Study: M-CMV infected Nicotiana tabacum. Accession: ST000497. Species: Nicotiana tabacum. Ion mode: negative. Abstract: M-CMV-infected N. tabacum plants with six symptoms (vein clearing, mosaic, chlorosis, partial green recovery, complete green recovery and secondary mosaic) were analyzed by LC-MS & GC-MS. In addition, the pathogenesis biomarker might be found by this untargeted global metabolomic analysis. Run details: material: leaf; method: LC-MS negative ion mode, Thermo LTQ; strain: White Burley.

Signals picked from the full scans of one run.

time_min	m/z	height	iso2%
6.18	279.4	2.1e4	-
6.19	818.3	9.8e4	-
6.19	280.4	8.6e3	-
6.21	805.3	1.6e4	-
6.22	820.4	1.6e4	-
6.22	873.7	1.3e4	-
6.22	329.1	2.0e4	-
6.22	256.4	8.2e3	-
6.23	373.2	2.1e4	-
6.23	792.6	1.9e4	-
6.23	165.1	1.8e4	-
6.23	161.0	1.8e4	-
6.23	787.6	8.0e3	-
6.25	791.6	1.5e4	-
6.25	842.3	9.7e3	-
6.26	834.4	6.0e3	-
6.28	133.0	9.6e3	-
6.29	817.7	9.1e3	-
6.32	144.9	2.5e4	-
6.56	101.0	8.6e3	-
